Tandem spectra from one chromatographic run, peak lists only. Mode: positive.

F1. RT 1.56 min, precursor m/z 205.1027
115.055 ... 31%
118.066 ... 47%
130.065 ... 17%
142.064 ... 18%
143.071 ... 24%
144.077 ... 18%
145.079 ... 12%
146.060 ... 100%
170.059 ... 16%
188.071 ... 20%

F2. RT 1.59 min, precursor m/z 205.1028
115.054 ... 27%
118.067 ... 100%
132.083 ... 22%
142.067 ... 23%
143.072 ... 75%
144.082 ... 50%
145.084 ... 18%
146.062 ... 77%
170.060 ... 22%
188.072 ... 27%

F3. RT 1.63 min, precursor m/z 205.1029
115.054 ... 65%
117.059 ... 55%
118.064 ... 98%
130.062 ... 29%
132.082 ... 23%
143.073 ... 82%
144.081 ... 65%
146.059 ... 100%
147.065 ... 22%
155.056 ... 17%

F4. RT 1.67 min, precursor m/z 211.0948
139.054 ... 9%
153.031 ... 9%
168.067 ... 100%
169.066 ... 14%
182.078 ... 7%
183.091 ... 21%
192.059 ... 6%
196.060 ... 35%
197.066 ... 18%
198.068 ... 10%

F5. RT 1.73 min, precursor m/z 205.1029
117.059 ... 30%
118.065 ... 100%
130.068 ... 33%
132.079 ... 51%
142.064 ... 56%
143.074 ... 69%
144.078 ... 72%
146.059 ... 100%
170.061 ... 34%
188.072 ... 36%

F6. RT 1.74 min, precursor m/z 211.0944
168.070 ... 100%
169.074 ... 11%
170.070 ... 12%
179.072 ... 10%
183.091 ... 21%
184.088 ... 13%
196.067 ... 66%
197.069 ... 6%
198.064 ... 11%

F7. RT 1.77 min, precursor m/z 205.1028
115.056 ... 70%
117.059 ... 31%
118.066 ... 100%
130.063 ... 28%
142.064 ... 80%
143.072 ... 80%
144.080 ... 51%
146.060 ... 92%
159.091 ... 28%
170.063 ... 38%

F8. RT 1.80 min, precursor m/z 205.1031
91.053 ... 26%
115.055 ... 42%
117.061 ... 28%
118.066 ... 98%
130.065 ... 39%
143.073 ... 69%
144.080 ... 68%
146.060 ... 100%
159.090 ... 18%
170.060 ... 37%

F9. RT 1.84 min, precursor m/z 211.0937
134.057 ... 5%
168.070 ... 100%
169.070 ... 15%
181.074 ... 13%
182.087 ... 7%
183.092 ... 29%
184.091 ... 4%
192.069 ... 4%
196.063 ... 44%
197.068 ... 10%

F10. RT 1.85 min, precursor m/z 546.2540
142.084 ... 17%
148.060 ... 23%
157.098 ... 36%
185.092 ... 59%
187.107 ... 27%
215.136 ... 49%
230.115 ... 34%
235.096 ... 100%
332.146 ... 67%
333.150 ... 29%

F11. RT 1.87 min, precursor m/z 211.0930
141.050 ... 5%
167.057 ... 4%
168.069 ... 100%
169.071 ... 26%
182.081 ... 9%
183.091 ... 52%
184.097 ... 4%
193.080 ... 5%
196.064 ... 61%
197.069 ... 14%

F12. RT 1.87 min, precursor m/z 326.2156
70.063 ... 42%
86.095 ... 8%
116.071 ... 27%
118.091 ... 6%
183.146 ... 9%
195.092 ... 7%
211.145 ... 8%
213.123 ... 100%
214.128 ... 20%
312.144 ... 6%

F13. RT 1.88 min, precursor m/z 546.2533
148.065 ... 20%
157.094 ... 22%
185.091 ... 42%
187.107 ... 54%
215.140 ... 27%
217.081 ... 18%
230.115 ... 23%
235.091 ... 44%
332.146 ... 100%
333.153 ... 24%

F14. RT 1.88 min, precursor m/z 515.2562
127.086 ... 15%
141.101 ... 7%
155.080 ... 14%
169.098 ... 18%
186.127 ... 31%
205.081 ... 20%
244.133 ... 13%
302.136 ... 100%
303.137 ... 17%
304.137 ... 8%

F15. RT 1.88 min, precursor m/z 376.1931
153.104 ... 40%
181.094 ... 18%
199.182 ... 19%
229.153 ... 88%
230.167 ... 13%
239.138 ... 100%
294.181 ... 34%
312.193 ... 56%
313.192 ... 16%
315.169 ... 13%

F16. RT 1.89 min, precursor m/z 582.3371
84.082 ... 16%
129.103 ... 62%
130.101 ... 15%
215.139 ... 100%
216.141 ... 11%
240.129 ... 32%
343.234 ... 30%
351.169 ... 26%
368.191 ... 13%
465.237 ... 20%

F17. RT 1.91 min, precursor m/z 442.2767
70.064 ... 8%
86.096 ... 9%
133.060 ... 7%
147.078 ... 4%
173.126 ... 5%
185.164 ... 13%
213.088 ... 22%
230.115 ... 100%
231.118 ... 7%
244.131 ... 14%

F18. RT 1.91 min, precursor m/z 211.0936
167.066 ... 3%
168.069 ... 100%
169.072 ... 18%
181.077 ... 4%
182.084 ... 4%
183.091 ... 43%
184.097 ... 7%
193.078 ... 4%
196.064 ... 70%
197.068 ... 10%

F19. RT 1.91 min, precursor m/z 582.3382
129.101 ... 100%
195.111 ... 20%
215.138 ... 80%
216.147 ... 14%
240.134 ... 45%
343.230 ... 21%
351.171 ... 29%
368.188 ... 27%
465.250 ... 25%
483.259 ... 16%

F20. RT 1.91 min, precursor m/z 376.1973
125.070 ... 35%
153.101 ... 65%
181.099 ... 30%
199.103 ... 18%
229.155 ... 68%
239.141 ... 70%
267.136 ... 18%
296.182 ... 18%
312.190 ... 100%
313.198 ... 30%

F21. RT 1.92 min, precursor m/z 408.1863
70.062 ... 19%
120.074 ... 13%
136.074 ... 35%
181.056 ... 11%
209.089 ... 10%
213.124 ... 31%
233.128 ... 23%
235.125 ... 10%
245.113 ... 100%
296.127 ... 11%

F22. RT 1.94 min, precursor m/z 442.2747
70.062 ... 16%
130.049 ... 16%
147.077 ... 49%
169.134 ... 16%
173.128 ... 16%
185.167 ... 12%
213.092 ... 26%
227.098 ... 12%
230.115 ... 86%
244.130 ... 100%

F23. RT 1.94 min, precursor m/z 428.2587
70.064 ... 8%
130.051 ... 12%
147.075 ... 54%
157.133 ... 15%
214.087 ... 7%
217.117 ... 12%
226.124 ... 9%
227.102 ... 17%
244.131 ... 100%
245.130 ... 14%

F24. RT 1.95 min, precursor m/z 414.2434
70.063 ... 27%
86.094 ... 17%
130.051 ... 16%
143.121 ... 25%
147.077 ... 56%
171.155 ... 17%
213.125 ... 86%
227.102 ... 25%
244.128 ... 100%
245.135 ... 15%

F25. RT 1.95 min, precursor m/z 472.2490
86.093 ... 35%
169.100 ... 22%
181.100 ... 100%
208.107 ... 85%
209.092 ... 57%
211.115 ... 50%
229.120 ... 62%
338.136 ... 25%
355.165 ... 29%
454.235 ... 33%

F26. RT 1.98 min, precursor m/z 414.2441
70.065 ... 9%
86.100 ... 6%
130.053 ... 11%
143.118 ... 10%
147.077 ... 41%
213.124 ... 24%
226.116 ... 6%
227.103 ... 15%
244.131 ... 100%
245.133 ... 10%

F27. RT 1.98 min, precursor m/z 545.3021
86.097 ... 15%
157.098 ... 15%
171.108 ... 14%
213.093 ... 17%
215.138 ... 100%
230.115 ... 87%
231.119 ... 25%
244.132 ... 27%
316.184 ... 24%
331.162 ... 19%

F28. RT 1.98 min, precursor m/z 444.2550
130.051 ... 24%
147.076 ... 46%
169.135 ... 28%
173.128 ... 53%
197.125 ... 19%
213.115 ... 26%
227.103 ... 39%
230.115 ... 51%
231.098 ... 66%
244.129 ... 100%

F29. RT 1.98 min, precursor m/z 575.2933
70.064 ... 18%
120.080 ... 12%
198.123 ... 16%
216.098 ... 15%
217.135 ... 100%
226.120 ... 30%
245.128 ... 44%
331.164 ... 44%
428.215 ... 76%
575.291 ... 12%

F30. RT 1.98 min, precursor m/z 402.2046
72.080 ... 19%
116.070 ... 31%
118.084 ... 12%
140.177 ... 13%
142.047 ... 28%
159.077 ... 100%
160.082 ... 28%
187.074 ... 93%
215.141 ... 14%
258.142 ... 12%

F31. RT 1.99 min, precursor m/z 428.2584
86.095 ... 26%
130.049 ... 18%
147.078 ... 28%
183.145 ... 48%
211.146 ... 22%
217.120 ... 91%
244.130 ... 83%
296.159 ... 19%
314.171 ... 100%
315.180 ... 15%

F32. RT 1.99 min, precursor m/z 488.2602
102.053 ... 15%
147.075 ... 43%
182.049 ... 14%
217.135 ... 53%
229.156 ... 53%
244.131 ... 92%
245.129 ... 37%
341.186 ... 100%
342.185 ... 17%
373.169 ... 18%

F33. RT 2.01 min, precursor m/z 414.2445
70.064 ... 6%
116.069 ... 14%
147.079 ... 13%
171.150 ... 15%
199.141 ... 5%
213.125 ... 100%
214.130 ... 15%
215.134 ... 7%
229.155 ... 5%
244.134 ... 40%

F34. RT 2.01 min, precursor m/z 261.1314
70.064 ... 13%
77.036 ... 8%
98.062 ... 8%
107.050 ... 100%
113.072 ... 18%
120.080 ... 9%
136.077 ... 36%
154.078 ... 21%
155.082 ... 21%
261.131 ... 8%

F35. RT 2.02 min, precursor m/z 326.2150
70.062 ... 29%
86.093 ... 10%
116.068 ... 29%
172.044 ... 12%
183.145 ... 12%
190.034 ... 9%
211.150 ... 10%
213.126 ... 100%
214.126 ... 22%
229.158 ... 11%

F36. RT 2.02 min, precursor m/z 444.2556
70.063 ... 8%
86.093 ... 6%
130.055 ... 7%
147.076 ... 22%
173.127 ... 24%
227.105 ... 8%
231.102 ... 11%
244.133 ... 100%
245.123 ... 14%
261.126 ... 5%

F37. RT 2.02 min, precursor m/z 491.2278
70.065 ... 11%
171.077 ... 41%
182.046 ... 78%
183.152 ... 14%
217.132 ... 14%
229.157 ... 100%
244.134 ... 40%
263.071 ... 15%
341.183 ... 25%
427.223 ... 13%

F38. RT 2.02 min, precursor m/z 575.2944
213.125 ... 20%
216.099 ... 21%
217.134 ... 49%
226.125 ... 29%
229.153 ... 15%
244.143 ... 19%
245.132 ... 36%
331.163 ... 50%
428.216 ... 100%
429.209 ... 15%

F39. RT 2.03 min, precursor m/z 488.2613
154.053 ... 11%
171.077 ... 11%
181.096 ... 14%
182.046 ... 36%
217.135 ... 31%
229.155 ... 100%
230.151 ... 10%
244.132 ... 63%
245.133 ... 21%
341.185 ... 38%

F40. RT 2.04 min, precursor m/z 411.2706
70.063 ... 7%
72.079 ... 3%
73.088 ... 1%
116.070 ... 7%
171.149 ... 14%
172.152 ... 1%
197.130 ... 1%
199.144 ... 1%
213.124 ... 100%
214.127 ... 13%

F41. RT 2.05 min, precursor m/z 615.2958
129.103 ... 7%
150.059 ... 4%
209.096 ... 5%
222.123 ... 4%
240.137 ... 15%
247.113 ... 100%
248.114 ... 14%
249.109 ... 4%
351.172 ... 5%
369.176 ... 13%

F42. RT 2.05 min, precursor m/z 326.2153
70.062 ... 15%
86.098 ... 5%
98.055 ... 5%
116.070 ... 16%
146.028 ... 9%
183.151 ... 10%
190.038 ... 4%
213.125 ... 100%
214.126 ... 19%
229.157 ... 6%

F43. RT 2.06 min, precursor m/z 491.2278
120.082 ... 56%
147.080 ... 22%
182.038 ... 34%
183.145 ... 29%
217.132 ... 100%
229.156 ... 72%
244.131 ... 77%
245.128 ... 58%
246.132 ... 23%
341.182 ... 79%

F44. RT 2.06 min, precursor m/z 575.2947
215.142 ... 21%
217.133 ... 86%
226.120 ... 32%
229.154 ... 21%
234.108 ... 28%
244.137 ... 25%
245.131 ... 71%
331.163 ... 64%
332.160 ... 15%
428.216 ... 100%

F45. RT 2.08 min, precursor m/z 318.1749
84.078 ... 23%
120.083 ... 25%
130.070 ... 20%
147.113 ... 28%
153.105 ... 35%
227.120 ... 52%
244.167 ... 33%
255.116 ... 23%
300.171 ... 100%
301.177 ... 20%

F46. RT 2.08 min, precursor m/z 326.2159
70.066 ... 5%
86.095 ... 11%
116.073 ... 13%
183.152 ... 9%
190.031 ... 6%
211.143 ... 4%
213.124 ... 100%
214.127 ... 8%
215.137 ... 7%
229.154 ... 6%

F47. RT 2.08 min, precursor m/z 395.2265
70.064 ... 28%
110.071 ... 81%
155.096 ... 71%
183.148 ... 21%
208.108 ... 18%
217.117 ... 62%
249.099 ... 51%
266.125 ... 100%
267.122 ... 20%
363.179 ... 18%

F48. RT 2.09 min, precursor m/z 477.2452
150.055 ... 19%
151.062 ... 33%
157.099 ... 16%
168.063 ... 28%
214.052 ... 22%
217.090 ... 10%
229.155 ... 100%
249.100 ... 18%
263.063 ... 16%
378.137 ... 16%

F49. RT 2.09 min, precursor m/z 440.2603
167.083 ... 31%
183.148 ... 20%
195.076 ... 43%
196.060 ... 47%
211.147 ... 40%
212.104 ... 100%
213.097 ... 42%
229.153 ... 42%
326.204 ... 22%
327.167 ... 38%

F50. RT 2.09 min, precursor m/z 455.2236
70.061 ... 12%
169.140 ... 14%
181.103 ... 9%
195.076 ... 20%
197.056 ... 6%
215.140 ... 100%
216.141 ... 11%
223.080 ... 7%
241.081 ... 9%
245.121 ... 9%

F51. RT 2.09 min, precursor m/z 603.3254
136.076 ... 7%
147.077 ... 12%
169.136 ... 7%
197.131 ... 13%
227.102 ... 11%
233.129 ... 9%
244.131 ... 100%
245.132 ... 15%
261.127 ... 12%
407.193 ... 15%

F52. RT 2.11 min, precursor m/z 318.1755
70.066 ... 13%
125.071 ... 11%
153.103 ... 10%
160.079 ... 11%
181.100 ... 12%
217.137 ... 11%
227.119 ... 25%
244.167 ... 17%
300.170 ... 100%
301.170 ... 14%

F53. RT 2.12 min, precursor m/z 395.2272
70.064 ... 36%
110.072 ... 73%
155.093 ... 72%
217.120 ... 100%
249.102 ... 66%
250.104 ... 21%
266.129 ... 97%
322.179 ... 23%
328.139 ... 22%
363.178 ... 21%

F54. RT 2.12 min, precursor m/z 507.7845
217.120 ... 100%
237.117 ... 27%
246.120 ... 29%
249.101 ... 20%
266.126 ... 47%
314.171 ... 57%
328.177 ... 21%
363.180 ... 45%
473.221 ... 26%
474.214 ... 29%

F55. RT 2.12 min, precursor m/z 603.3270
136.076 ... 7%
147.076 ... 13%
169.136 ... 11%
197.128 ... 21%
227.105 ... 8%
244.130 ... 100%
245.135 ... 12%
261.126 ... 8%
360.192 ... 11%
407.195 ... 7%

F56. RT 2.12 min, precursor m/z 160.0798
77.036 ... 4%
105.069 ... 4%
117.058 ... 8%
118.070 ... 9%
119.070 ... 5%
131.085 ... 5%
132.072 ... 5%
143.067 ... 4%
157.103 ... 4%
160.077 ... 100%

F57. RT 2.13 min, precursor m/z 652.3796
208.109 ... 12%
211.148 ... 5%
217.120 ... 30%
276.174 ... 7%
314.174 ... 100%
315.175 ... 13%
321.194 ... 5%
322.179 ... 12%
339.204 ... 16%
634.355 ... 10%

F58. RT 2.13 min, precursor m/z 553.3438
147.076 ... 20%
183.149 ... 16%
211.145 ... 27%
212.109 ... 6%
213.087 ... 9%
244.130 ... 100%
245.133 ... 16%
310.210 ... 10%
339.205 ... 8%
553.343 ... 7%

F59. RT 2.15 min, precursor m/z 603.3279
136.078 ... 6%
147.078 ... 11%
169.135 ... 7%
197.130 ... 16%
227.106 ... 6%
233.130 ... 7%
244.132 ... 100%
245.133 ... 8%
261.126 ... 6%
407.193 ... 7%

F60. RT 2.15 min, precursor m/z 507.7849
155.095 ... 24%
180.114 ... 14%
208.107 ... 16%
217.119 ... 100%
266.125 ... 32%
314.174 ... 50%
345.169 ... 23%
363.179 ... 37%
446.216 ... 16%
474.210 ... 38%

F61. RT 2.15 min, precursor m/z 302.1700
70.064 ... 41%
84.042 ... 50%
136.075 ... 88%
147.077 ... 62%
169.135 ... 100%
197.131 ... 76%
227.104 ... 58%
233.130 ... 56%
244.129 ... 33%
261.124 ... 33%

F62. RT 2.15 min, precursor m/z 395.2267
110.072 ... 98%
155.093 ... 77%
183.154 ... 41%
217.119 ... 100%
249.101 ... 61%
266.126 ... 92%
267.126 ... 27%
300.158 ... 28%
322.184 ... 26%
339.201 ... 24%

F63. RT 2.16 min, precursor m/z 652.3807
208.109 ... 11%
209.095 ... 7%
217.118 ... 31%
314.173 ... 100%
315.174 ... 16%
321.194 ... 8%
322.180 ... 12%
339.205 ... 20%
427.255 ... 7%
634.360 ... 8%

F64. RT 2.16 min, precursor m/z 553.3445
147.078 ... 13%
183.153 ... 8%
211.149 ... 27%
212.104 ... 11%
227.105 ... 8%
229.151 ... 7%
244.131 ... 100%
245.133 ... 15%
309.144 ... 6%
327.169 ... 6%

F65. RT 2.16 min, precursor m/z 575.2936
120.082 ... 44%
198.122 ... 20%
217.133 ... 98%
226.117 ... 49%
244.127 ... 31%
245.127 ... 90%
246.131 ... 28%
262.100 ... 21%
331.165 ... 71%
428.213 ... 100%

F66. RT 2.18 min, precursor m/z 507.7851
110.073 ... 32%
155.095 ... 34%
191.084 ... 30%
208.108 ... 40%
217.121 ... 100%
266.129 ... 23%
314.171 ... 57%
345.168 ... 31%
363.179 ... 32%
474.212 ... 22%

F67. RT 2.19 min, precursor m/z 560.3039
70.063 ... 4%
86.097 ... 5%
140.070 ... 4%
203.103 ... 33%
217.121 ... 100%
218.125 ... 5%
231.100 ... 44%
232.100 ... 3%
245.116 ... 4%
330.207 ... 5%

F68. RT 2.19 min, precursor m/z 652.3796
183.146 ... 8%
208.107 ... 9%
211.142 ... 9%
217.119 ... 26%
314.174 ... 100%
315.173 ... 8%
321.193 ... 10%
322.183 ... 10%
339.208 ... 9%
634.360 ... 9%

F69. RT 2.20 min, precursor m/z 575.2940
198.125 ... 9%
216.098 ... 18%
217.134 ... 71%
226.121 ... 23%
245.131 ... 23%
246.131 ... 13%
331.163 ... 24%
332.162 ... 10%
428.214 ... 100%
429.221 ... 13%

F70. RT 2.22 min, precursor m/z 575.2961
217.135 ... 77%
218.135 ... 20%
226.127 ... 46%
244.133 ... 27%
245.131 ... 55%
314.149 ... 27%
331.160 ... 60%
332.164 ... 23%
428.212 ... 100%
429.213 ... 28%

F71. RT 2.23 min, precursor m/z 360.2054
70.066 ... 9%
86.095 ... 8%
87.035 ... 8%
120.080 ... 9%
158.116 ... 9%
168.080 ... 10%
212.124 ... 7%
229.155 ... 100%
230.152 ... 7%
247.109 ... 16%

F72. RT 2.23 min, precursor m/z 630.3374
129.103 ... 4%
147.077 ... 7%
227.104 ... 7%
240.134 ... 7%
244.130 ... 100%
245.130 ... 18%
369.191 ... 8%
387.204 ... 6%
391.202 ... 11%
392.199 ... 5%

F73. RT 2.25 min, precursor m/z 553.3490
130.052 ... 2%
147.078 ... 12%
169.134 ... 2%
183.151 ... 11%
197.131 ... 2%
211.146 ... 17%
227.104 ... 5%
244.132 ... 100%
245.134 ... 8%
310.214 ... 3%

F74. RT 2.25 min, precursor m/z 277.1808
70.063 ... 73%
84.044 ... 47%
98.059 ... 36%
147.077 ... 28%
169.133 ... 61%
183.152 ... 100%
211.145 ... 92%
227.103 ... 57%
244.129 ... 44%
264.210 ... 34%

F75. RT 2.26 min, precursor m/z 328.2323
70.063 ... 16%
86.098 ... 11%
87.101 ... 8%
169.145 ... 4%
183.154 ... 6%
197.128 ... 4%
215.142 ... 100%
216.141 ... 12%
229.158 ... 22%
230.156 ... 5%

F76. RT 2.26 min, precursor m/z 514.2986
155.083 ... 31%
169.136 ... 22%
197.131 ... 19%
243.136 ... 34%
256.134 ... 17%
284.126 ... 71%
285.127 ... 14%
302.138 ... 13%
383.199 ... 13%
415.220 ... 100%

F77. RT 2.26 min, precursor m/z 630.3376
129.105 ... 6%
147.076 ... 11%
226.116 ... 4%
227.106 ... 5%
240.134 ... 5%
244.131 ... 100%
245.136 ... 12%
387.205 ... 10%
391.197 ... 13%
415.220 ... 5%

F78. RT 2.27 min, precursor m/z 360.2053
181.096 ... 7%
183.153 ... 13%
193.130 ... 5%
202.132 ... 7%
229.157 ... 100%
230.161 ... 19%
243.139 ... 5%
247.112 ... 11%
256.129 ... 6%
321.105 ... 5%

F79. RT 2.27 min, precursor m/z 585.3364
183.149 ... 25%
211.146 ... 24%
226.120 ... 100%
244.134 ... 35%
339.199 ... 33%
355.161 ... 48%
357.181 ... 20%
375.191 ... 26%
468.241 ... 26%
472.240 ... 60%

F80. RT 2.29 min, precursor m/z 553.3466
147.077 ... 18%
169.136 ... 4%
183.150 ... 10%
211.145 ... 20%
212.146 ... 5%
227.103 ... 7%
229.155 ... 7%
244.131 ... 100%
245.132 ... 12%
310.213 ... 7%

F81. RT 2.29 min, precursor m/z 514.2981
155.082 ... 58%
169.134 ... 17%
187.071 ... 26%
197.130 ... 19%
229.156 ... 23%
243.136 ... 27%
256.131 ... 26%
284.125 ... 100%
285.134 ... 19%
415.219 ... 92%

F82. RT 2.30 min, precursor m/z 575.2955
120.080 ... 26%
217.134 ... 60%
218.139 ... 12%
226.121 ... 16%
244.132 ... 9%
245.130 ... 41%
314.141 ... 10%
331.162 ... 51%
428.216 ... 100%
429.220 ... 17%

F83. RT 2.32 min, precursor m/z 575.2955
120.081 ... 32%
198.124 ... 15%
217.132 ... 59%
226.120 ... 32%
229.153 ... 11%
245.131 ... 37%
314.134 ... 13%
331.164 ... 70%
428.215 ... 100%
429.215 ... 12%

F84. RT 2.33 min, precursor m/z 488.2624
70.064 ... 18%
120.081 ... 39%
147.076 ... 25%
211.149 ... 16%
217.135 ... 48%
227.103 ... 10%
244.131 ... 100%
245.128 ... 33%
341.181 ... 58%
342.195 ... 10%

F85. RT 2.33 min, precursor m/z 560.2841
120.083 ... 5%
141.104 ... 16%
169.097 ... 46%
170.105 ... 5%
217.134 ... 12%
227.108 ... 4%
245.116 ... 100%
246.119 ... 16%
316.169 ... 6%
392.182 ... 10%

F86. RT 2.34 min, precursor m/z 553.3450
86.092 ... 19%
183.148 ... 33%
211.143 ... 66%
212.102 ... 28%
229.156 ... 100%
230.118 ... 34%
244.131 ... 88%
245.114 ... 42%
310.203 ... 14%
440.255 ... 15%

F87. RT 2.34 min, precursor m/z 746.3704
169.099 ... 20%
217.137 ... 91%
244.169 ... 100%
259.073 ... 79%
360.197 ... 16%
391.242 ... 19%
475.192 ... 34%
643.224 ... 16%
682.351 ... 51%
684.351 ... 16%

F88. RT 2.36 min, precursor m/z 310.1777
70.066 ... 37%
84.079 ... 24%
104.051 ... 21%
120.082 ... 34%
147.112 ... 47%
209.128 ... 23%
217.134 ... 37%
226.159 ... 19%
244.165 ... 100%
300.169 ... 31%

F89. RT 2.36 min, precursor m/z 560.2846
120.082 ... 6%
141.103 ... 12%
169.097 ... 35%
217.131 ... 6%
245.116 ... 100%
246.117 ... 10%
247.121 ... 3%
298.158 ... 6%
316.166 ... 10%
392.182 ... 9%

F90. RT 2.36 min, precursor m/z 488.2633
120.082 ... 29%
136.072 ... 13%
147.077 ... 17%
183.149 ... 13%
217.135 ... 67%
244.130 ... 100%
245.127 ... 35%
246.130 ... 9%
261.118 ... 9%
341.184 ... 88%

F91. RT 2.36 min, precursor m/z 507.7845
181.098 ... 36%
217.120 ... 100%
218.126 ... 22%
255.112 ... 18%
266.122 ... 31%
314.172 ... 42%
328.174 ... 27%
346.156 ... 26%
363.179 ... 29%
474.217 ... 43%

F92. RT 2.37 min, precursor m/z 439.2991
70.062 ... 16%
86.099 ... 13%
98.061 ... 11%
116.070 ... 10%
183.151 ... 54%
211.145 ... 41%
212.146 ... 12%
213.120 ... 22%
229.154 ... 100%
326.208 ... 53%

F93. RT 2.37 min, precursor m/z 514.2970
155.078 ... 26%
169.135 ... 20%
187.071 ... 23%
215.142 ... 18%
229.155 ... 100%
230.153 ... 25%
284.127 ... 47%
318.164 ... 17%
369.208 ... 16%
415.222 ... 26%

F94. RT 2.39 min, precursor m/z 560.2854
70.064 ... 3%
120.081 ... 10%
141.100 ... 21%
169.097 ... 32%
217.131 ... 5%
245.115 ... 100%
246.120 ... 10%
298.152 ... 4%
316.166 ... 8%
392.181 ... 6%

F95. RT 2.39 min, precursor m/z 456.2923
169.135 ... 21%
197.130 ... 23%
198.126 ... 28%
226.122 ... 100%
227.121 ... 21%
242.152 ... 61%
243.136 ... 67%
260.162 ... 19%
340.185 ... 23%
357.213 ... 79%

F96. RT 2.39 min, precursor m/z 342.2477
70.065 ... 7%
86.093 ... 19%
127.123 ... 3%
183.147 ... 5%
194.063 ... 3%
213.090 ... 3%
226.152 ... 3%
229.156 ... 100%
230.158 ... 22%
231.164 ... 5%

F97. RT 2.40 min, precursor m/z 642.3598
115.085 ... 17%
198.125 ... 20%
226.119 ... 100%
229.120 ... 13%
312.154 ... 21%
355.160 ... 53%
356.160 ... 14%
454.224 ... 16%
472.239 ... 96%
473.243 ... 18%

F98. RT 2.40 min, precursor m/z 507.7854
116.070 ... 25%
181.098 ... 30%
217.122 ... 100%
227.115 ... 22%
237.110 ... 40%
314.171 ... 39%
328.171 ... 49%
346.146 ... 22%
363.178 ... 31%
474.202 ... 27%

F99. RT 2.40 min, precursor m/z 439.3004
70.065 ... 15%
86.098 ... 20%
183.150 ... 85%
197.163 ... 12%
211.146 ... 77%
213.121 ... 28%
229.153 ... 100%
230.162 ... 14%
326.207 ... 65%
392.847 ... 9%

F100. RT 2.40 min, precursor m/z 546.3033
136.081 ... 21%
155.079 ... 18%
201.120 ... 24%
233.127 ... 100%
234.139 ... 20%
261.124 ... 49%
262.123 ... 16%
273.121 ... 21%
279.139 ... 20%
376.185 ... 19%

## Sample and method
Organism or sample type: Pseudomonas aeruginosa
Instrument: microTOF LC
Study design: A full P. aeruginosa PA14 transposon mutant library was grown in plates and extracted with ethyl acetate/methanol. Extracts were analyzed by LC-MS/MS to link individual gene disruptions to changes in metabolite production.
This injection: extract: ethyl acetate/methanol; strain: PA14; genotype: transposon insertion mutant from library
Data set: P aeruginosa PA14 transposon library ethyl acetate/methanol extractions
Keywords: proteomics
